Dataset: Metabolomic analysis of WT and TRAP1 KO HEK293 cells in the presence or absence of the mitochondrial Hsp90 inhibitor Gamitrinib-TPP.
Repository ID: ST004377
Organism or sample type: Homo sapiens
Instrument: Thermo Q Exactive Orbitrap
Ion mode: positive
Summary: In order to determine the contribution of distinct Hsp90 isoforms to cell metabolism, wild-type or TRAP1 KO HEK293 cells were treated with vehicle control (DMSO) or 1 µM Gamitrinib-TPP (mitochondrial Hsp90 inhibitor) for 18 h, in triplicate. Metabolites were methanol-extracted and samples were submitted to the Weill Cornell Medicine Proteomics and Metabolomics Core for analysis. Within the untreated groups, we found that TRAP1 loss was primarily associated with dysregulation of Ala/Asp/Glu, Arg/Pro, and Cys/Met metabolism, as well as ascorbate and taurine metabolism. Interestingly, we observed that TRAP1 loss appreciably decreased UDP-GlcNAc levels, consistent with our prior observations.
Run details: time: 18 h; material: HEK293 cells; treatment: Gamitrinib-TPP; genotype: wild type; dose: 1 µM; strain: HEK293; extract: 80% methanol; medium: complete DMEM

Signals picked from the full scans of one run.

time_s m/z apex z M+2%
169 487.280 1.7e4 - -
171 204.105 8.4e4 1 -
171 310.186 4.1e4 - -
171 235.098 2.5e4 - -
171 280.175 1.9e4 - -
172 265.112 1.4e5 1 -
172 96.081 2.8e4 - -
173 212.149 7.6e4 - -
173 217.104 5.6e4 - -
173 79.054 2.4e4 - -
173 517.331 2.4e4 - -
175 203.008 3.0e4 - -
175 152.082 2.8e4 - -
175 239.079 2.2e4 - -
175 121.974 1.9e4 - -
175 100.051 1.9e4 - -
176 198.053 2.3e5 - -
176 172.097 4.7e4 - -
176 244.034 4.6e4 - -
177 353.047 3.9e4 - -
179 908.460 2.4e4 - -
179 150.055 1.9e4 - -
179 182.081 1.8e4 - -
181 279.170 5.4e4 - -
181 316.248 1.9e4 - -
181 271.115 1.9e4 - -
183 361.171 6.1e4 - -
183 249.134 3.4e4 - -
183 266.160 2.2e4 - -
184 126.077 1.0e5 - -
184 134.081 6.5e4 - -
184 353.122 5.4e4 1 34
184 127.061 4.6e4 - -
184 135.066 4.1e4 - -
184 108.056 3.2e4 - -
184 140.057 2.8e4 - -
184 153.052 2.7e4 - -
184 218.139 2.6e4 - -
184 268.142 1.7e4 - -
184 129.041 1.7e4 - -
184 122.071 1.7e4 - -
186 244.191 1.8e5 1 -
186 190.090 1.2e5 - -
186 226.180 1.1e5 - -
186 245.186 8.8e4 - -
186 266.172 6.4e4 - -
186 311.152 3.0e4 - -
186 213.052 2.6e4 - -
186 85.040 1.7e4 - -
187 168.123 2.2e5 - -
187 173.078 2.1e5 - -
187 225.135 8.4e4 - -
187 169.133 5.2e4 - -
187 133.086 2.4e4 - -
187 161.071 1.9e4 - -
187 362.174 1.9e4 - -
188 288.217 8.3e4 - -
188 450.321 2.9e4 - -
188 153.063 2.9e4 - -
188 98.071 2.2e4 - -
188 432.311 1.7e4 - -
189 158.964 6.0e4 - -
189 125.084 3.7e4 - -
189 230.175 2.9e4 - -
189 212.164 2.0e4 - -
191 175.034 1.2e5 - -
191 199.991 1.0e5 - -
191 216.061 4.0e4 - -
191 241.017 2.3e4 - -
191 124.082 1.8e4 - -
191 130.061 1.7e4 - -
193 464.181 2.3e5 1 5
193 174.938 1.6e4 - -
195 100.112 8.0e4 - -
197 147.053 2.9e4 - -
201 338.051 1.6e4 - -
203 191.008 2.7e4 - -
204 181.108 4.4e4 - -
205 120.048 6.5e4 - -
212 141.091 2.2e4 - -
213 146.060 2.0e4 - -
215 380.868 2.0e4 - -
215 124.053 2.0e4 - -
215 215.027 1.7e4 - -
216 176.074 2.7e4 - -
217 104.107 2.4e4 - -
219 129.041 1.6e4 - -
221 161.092 4.8e4 - -
231 237.135 1.7e4 - -
237 197.103 3.0e4 - -
237 248.149 2.9e4 - -
237 123.941 2.4e4 - -
239 168.090 2.8e4 - -
239 139.098 2.2e4 - -
240 260.185 5.6e4 - -
240 165.925 2.3e4 - -
244 203.183 2.0e4 - -
245 126.066 2.6e5 - -
248 188.092 2.1e4 - -
249 86.024 5.1e4 - -
251 134.060 1.9e5 - -
253 170.072 7.0e4 - -
253 264.099 2.0e4 - -
253 115.050 1.7e4 - -
257 263.096 1.5e5 - -
257 187.180 1.8e4 - -
259 302.196 4.9e4 1 -
259 93.045 1.9e4 - -
260 170.074 9.9e4 - -
260 284.126 2.9e4 - -
260 170.070 2.7e4 - -
260 440.054 2.6e4 - -
261 399.027 1.4e5 - -
261 170.087 1.0e5 - -
261 196.077 9.7e4 1 -
261 124.076 7.2e4 - -
261 170.091 5.4e4 - -
261 193.097 2.9e4 - -
263 151.061 6.4e4 1 -
263 415.001 4.1e4 - -
264 214.088 2.3e5 - -
264 112.062 1.5e5 - -
264 171.078 6.4e4 - -
264 213.092 6.0e4 - -
264 113.046 5.3e4 - -
264 192.063 3.8e4 - -
264 150.078 3.4e4 - -
264 151.073 3.4e4 - -
264 139.061 2.6e4 - -
264 149.082 2.0e4 - -
264 134.071 1.9e4 - -
264 484.004 1.6e4 - -
265 283.122 2.3e5 - -
265 195.081 2.4e4 - -
265 125.082 2.3e4 - -
265 80.037 2.2e4 - -
265 274.055 1.7e4 - -
266 355.063 5.6e4 1 -
266 400.030 3.2e4 - -
266 456.986 2.4e4 - -
266 153.077 1.9e4 - -
268 111.067 3.8e4 - -
268 215.091 2.4e4 - -
268 170.093 2.2e4 - -
269 208.064 5.6e4 - -
272 190.053 3.0e4 - -
276 150.055 1.0e5 - -
276 161.018 4.3e4 - -
286 248.170 3.0e4 - -
288 374.171 2.2e4 - -
293 247.166 2.6e5 - -
293 162.058 8.2e4 1 -
293 85.051 1.9e4 - -
300 268.152 2.8e4 - -
300 233.960 1.9e4 - -
304 217.986 7.5e4 - -
304 180.102 3.2e4 - -
307 206.118 2.0e4 - -
311 215.970 4.0e4 - -
312 244.154 4.0e4 - -
319 240.102 6.0e4 1 -
320 207.081 2.5e4 - -
321 236.033 7.3e4 - -
321 251.077 3.2e4 - -
323 150.112 1.3e5 1 -
323 174.055 2.5e4 - -
326 88.087 1.6e4 - -
328 224.029 1.8e4 - -
330 268.104 3.0e4 - -
330 232.170 2.5e4 - -
330 213.931 1.7e4 - -
332 233.152 4.1e4 - -
334 85.028 2.2e4 - -
335 254.136 1.3e5 1 -
336 232.145 4.2e4 - -
336 173.081 2.1e4 - -
340 147.959 2.2e4 - -
340 153.052 1.7e4 - -
346 137.059 1.7e4 - -
348 123.092 7.4e4 - -
351 207.081 2.9e4 - -
352 148.043 7.2e4 - -
352 229.155 1.7e4 - -
355 182.190 2.2e4 - -
356 173.114 2.4e4 - -
358 115.063 6.8e4 - -
358 177.075 5.2e4 - -
358 172.119 2.6e4 - -
358 210.134 1.8e4 - -
359 166.072 8.5e4 - -
359 152.022 8.0e4 - -
360 114.070 4.4e4 - -
360 158.030 1.7e4 - -
363 365.920 1.7e4 - -
366 267.109 3.7e4 - -
367 197.128 3.1e4 - -
367 609.253 2.7e4 2 -
370 162.112 2.0e4 - -
371 115.087 5.2e4 - -
374 139.050 1.8e5 1 -
